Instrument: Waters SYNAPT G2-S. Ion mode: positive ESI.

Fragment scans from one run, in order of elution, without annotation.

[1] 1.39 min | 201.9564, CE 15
strong (>30%): 55.037 65.965 88.951 90.916 92.062 96.115 96.976 100.038 113.979 122.110 127.973 128.897 129.842 140.062 146.042 146.835 153.071 153.079 159.982 161.008 180.112 196.931

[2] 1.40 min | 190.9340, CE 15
strong (>30%): 132.904 134.900 135.046 155.937
medium (5-30%): 118.922 133.877 133.897 136.934 150.913 161.132 173.930 174.902

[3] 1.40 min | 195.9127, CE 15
strong (>30%): 97.969 114.948 116.905 125.923 132.961 136.930 138.946 157.017 160.072 184.219
medium (5-30%): 116.910 118.920 140.895 155.978

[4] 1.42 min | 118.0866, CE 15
strong (>30%): 118.088

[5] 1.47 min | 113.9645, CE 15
strong (>30%): 53.470 56.183 62.569 67.729 68.371 68.785 69.169 71.432 77.317 82.844 93.594 95.348 98.335 107.419

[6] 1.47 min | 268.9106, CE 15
strong (>30%): 95.955 136.063 149.909 182.936 183.851 241.159
medium (5-30%): 121.027 132.906 158.930 165.939 167.871 167.922 172.869 183.059 184.887 191.830 206.868 208.866 208.881 210.876 212.870 241.153

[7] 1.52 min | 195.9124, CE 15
strong (>30%): 79.926 118.925 121.855 125.075 128.856 136.931 137.983 138.961 147.956 156.975 170.221
medium (5-30%): 67.054 76.964 78.101 96.960 117.959 118.918 120.952 139.977 147.831 183.984

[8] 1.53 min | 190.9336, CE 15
strong (>30%): 132.902
medium (5-30%): 87.947 135.895 153.904 153.914

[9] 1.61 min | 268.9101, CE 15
strong (>30%): 136.062
medium (5-30%): 119.035 137.067 210.882
weak (<5%): 120.040

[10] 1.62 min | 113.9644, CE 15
strong (>30%): 76.055 84.930 99.385 100.959

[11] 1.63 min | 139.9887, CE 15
strong (>30%): 81.961 84.961 115.055 127.006

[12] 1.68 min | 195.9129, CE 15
strong (>30%): 97.074 97.992 110.957 127.895 136.931
medium (5-30%): 109.969 112.023 117.934 124.903 136.048 137.938 138.954 138.965 139.891 150.913 155.005 157.963 172.914 186.113

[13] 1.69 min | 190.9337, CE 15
strong (>30%): 72.936 106.064 107.051 110.975 116.931 133.901 135.031 135.046 148.938 155.062 173.925 178.068 178.893 187.026
medium (5-30%): 110.127 134.943 135.041 150.914 153.912

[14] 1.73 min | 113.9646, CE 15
strong (>30%): 57.841 76.335

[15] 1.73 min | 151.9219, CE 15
strong (>30%): 70.942 80.944 111.067 112.967 113.965

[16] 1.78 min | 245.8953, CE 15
strong (>30%): 122.061 132.916 147.910 149.908 164.919 176.985 180.116 190.935
medium (5-30%): 111.998 118.923 123.850 130.910 130.999 132.906 133.910 150.916 165.924 168.923 172.975 184.100 185.887 190.875

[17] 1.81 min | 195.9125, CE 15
strong (>30%): 89.941 107.052 117.936 127.903 128.902 128.989 136.931 139.994 150.911 172.007 181.046
medium (5-30%): 72.937 179.997

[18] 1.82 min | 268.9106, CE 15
strong (>30%): 94.042 108.996 120.952 132.903 132.908 136.064 136.883 150.954 155.858 167.911 187.879 206.883 264.229
medium (5-30%): 141.878 144.864 151.066 158.884 167.087 177.100 198.924 211.880 215.093

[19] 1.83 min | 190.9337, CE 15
strong (>30%): 107.050 131.925 135.046
medium (5-30%): 88.883 96.960

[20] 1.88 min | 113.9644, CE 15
strong (>30%): 90.046 91.056 98.098

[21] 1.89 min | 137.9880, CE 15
strong (>30%): 96.045 97.049 98.961

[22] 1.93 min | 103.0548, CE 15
strong (>30%): 55.034 65.885 65.988 78.926 88.910 100.991

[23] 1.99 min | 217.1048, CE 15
strong (>30%): 136.930 187.132 217.103
medium (5-30%): 55.069 68.017 69.061 75.935 93.057 101.864 104.854 104.928 116.910 118.922 122.068 128.062 132.906 136.944 143.078 145.070 160.075 167.809 194.944

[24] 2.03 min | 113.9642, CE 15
strong (>30%): 62.514 70.213 91.052

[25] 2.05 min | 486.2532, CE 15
strong (>30%): 110.072 128.003 136.076 151.097 157.060 184.182 214.119 274.846 289.048 376.733 442.229 456.239
medium (5-30%): 93.046 153.082 170.027 220.823 234.215 236.122 271.179 274.136 324.766 359.670

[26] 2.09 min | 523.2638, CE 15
strong (>30%): 102.056 110.070 131.115 144.084 158.112 207.122 214.083 256.100 257.972 293.800 298.981 334.958 348.952 358.205 362.217 373.165 387.964 396.111 402.659 468.233 482.925 483.684

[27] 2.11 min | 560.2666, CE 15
strong (>30%): 84.081 138.131 272.700 273.024 366.878 407.236 527.805 536.826 549.919
medium (5-30%): 119.051 135.005 185.089 213.162 237.097 240.156 242.131 257.136 282.110 355.175 375.922 433.061 442.024

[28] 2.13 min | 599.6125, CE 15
strong (>30%): 60.992 84.082 110.072 120.082 126.055 129.101 145.914 171.074 373.185 388.216 417.803 445.242 445.255 450.425 549.933 559.755 564.040 565.292 567.535 574.294 589.953 591.646

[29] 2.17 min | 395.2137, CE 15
strong (>30%): 100.112 101.972 141.969 142.903 163.091 180.941 201.901 204.836 209.900 211.056 218.865 235.978 262.072 264.794 289.927 295.812 299.094 308.995 309.079 317.991 334.014 355.983

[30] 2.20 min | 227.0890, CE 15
strong (>30%): 132.904 149.904 149.910 150.915 155.030 181.077 185.929 222.834
medium (5-30%): 104.989 123.037 130.899 140.918 145.897 148.910 157.890 167.916 174.856 176.952 194.080 202.047
